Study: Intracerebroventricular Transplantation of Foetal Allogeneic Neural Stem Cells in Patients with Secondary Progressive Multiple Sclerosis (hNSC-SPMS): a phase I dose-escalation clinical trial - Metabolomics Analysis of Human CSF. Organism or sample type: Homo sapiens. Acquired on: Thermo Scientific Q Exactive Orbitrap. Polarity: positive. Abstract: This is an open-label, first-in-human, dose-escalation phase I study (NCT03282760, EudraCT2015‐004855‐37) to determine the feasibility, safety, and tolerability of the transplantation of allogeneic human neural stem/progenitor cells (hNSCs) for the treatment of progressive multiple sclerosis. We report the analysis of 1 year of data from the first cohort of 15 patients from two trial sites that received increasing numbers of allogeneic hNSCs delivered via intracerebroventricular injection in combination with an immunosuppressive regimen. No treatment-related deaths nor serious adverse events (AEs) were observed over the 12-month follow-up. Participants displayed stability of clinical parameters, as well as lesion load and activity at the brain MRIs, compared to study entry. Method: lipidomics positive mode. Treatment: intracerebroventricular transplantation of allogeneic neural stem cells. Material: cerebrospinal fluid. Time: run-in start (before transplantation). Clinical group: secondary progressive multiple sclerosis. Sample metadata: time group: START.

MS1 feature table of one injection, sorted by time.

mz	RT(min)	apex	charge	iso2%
632.152	1.86	1.8e5	-	-
526.431	1.86	9.0e4	-	-
377.196	1.86	7.3e4	-	-
385.243	1.88	2.3e5	-	-
482.404	1.88	9.7e4	-	-
230.001	1.90	3.1e5	-	-
288.079	1.90	3.0e5	-	-
265.089	1.90	2.9e5	-	-
287.096	1.90	2.6e5	-	-
266.087	1.90	2.6e5	-	-
252.148	1.90	2.3e5	-	-
171.014	1.90	2.2e5	-	-
177.125	1.90	2.2e5	-	-
170.034	1.90	2.1e5	-	-
235.118	1.90	2.0e5	-	-
152.024	1.90	2.0e5	-	-
230.998	1.90	2.0e5	-	-
303.253	1.90	2.0e5	-	-
194.030	1.90	1.8e5	-	-
134.639	1.90	1.8e5	-	-
289.076	1.90	1.8e5	-	-
345.067	1.90	1.7e5	-	-
193.050	1.90	1.7e5	-	-
319.299	1.90	1.7e5	-	-
147.062	1.90	1.7e5	-	-
339.038	1.90	1.3e5	-	-
253.996	1.90	1.2e5	-	-
345.101	1.90	1.2e5	-	-
265.019	1.90	1.2e5	-	-
438.613	1.90	1.1e5	-	-
254.014	1.90	1.1e5	-	-
194.070	1.90	9.9e4	-	-
221.085	1.90	6.3e4	-	-
243.071	1.92	3.1e5	-	-
192.979	1.92	2.3e5	-	-
308.025	1.92	2.3e5	-	-
522.204	1.92	2.2e5	-	-
230.980	1.92	2.1e5	-	-
252.035	1.92	1.9e5	-	-
303.055	1.92	1.8e5	-	-
153.003	1.92	1.7e5	-	-
271.066	1.92	1.5e5	-	-
253.017	1.92	1.4e5	-	-
153.021	1.92	1.3e5	-	-
295.175	1.92	1.2e5	-	-
375.077	1.92	1.2e5	-	-
342.054	1.92	1.1e5	-	-
290.058	1.92	1.1e5	-	-
178.475	1.92	1.0e5	-	-
291.038	1.92	8.9e4	-	-
401.166	1.92	7.3e4	-	-
279.148	1.92	7.0e4	-	-
412.093	1.92	5.9e4	-	-
541.124	1.94	3.0e5	-	-
410.374	1.94	2.6e5	-	-
542.122	1.94	2.5e5	-	-
270.068	1.94	1.3e5	-	-
208.040	1.94	1.2e5	-	-
297.225	1.94	1.1e5	-	-
357.300	1.94	1.0e5	-	-
171.031	1.94	8.4e4	-	-
335.294	1.94	8.0e4	-	-
198.204	1.94	5.3e4	-	-
706.189	1.96	3.2e5	1	-
709.147	1.96	2.1e5	-	-
374.302	1.96	2.1e5	-	-
545.080	1.96	1.0e5	-	-
711.145	1.96	9.8e4	-	-
401.075	1.98	2.9e5	-	-
547.118	1.98	2.8e5	-	-
326.965	1.98	2.8e5	-	-
605.178	1.98	2.7e5	1	-
561.096	1.98	2.6e5	-	-
382.044	1.98	2.5e5	-	-
523.068	1.98	1.8e5	-	-
344.976	1.98	1.7e5	-	-
433.047	1.98	1.6e5	-	-
419.085	1.98	1.6e5	-	-
507.156	1.98	1.5e5	-	-
616.120	1.98	1.2e5	-	-
475.185	1.98	1.2e5	-	-
420.153	2.00	3.1e5	-	-
263.237	2.00	2.6e5	-	-
238.078	2.00	2.5e5	-	-
589.327	2.00	2.2e5	-	-
239.076	2.00	1.9e5	-	-
491.125	2.00	1.9e5	-	-
370.907	2.00	1.2e5	-	-
411.378	2.00	7.8e4	-	-
420.331	2.00	6.0e4	-	-
211.144	2.00	5.9e4	-	-
334.311	2.02	1.0e5	-	-
285.298	2.02	8.7e4	-	-
704.214	2.04	1.1e5	-	-
496.421	2.04	8.6e4	-	-
479.319	2.04	6.2e4	-	-
655.132	2.06	2.3e5	-	-
595.137	2.06	1.1e5	-	-
392.109	2.06	9.0e4	-	-
485.273	2.06	6.3e4	-	-
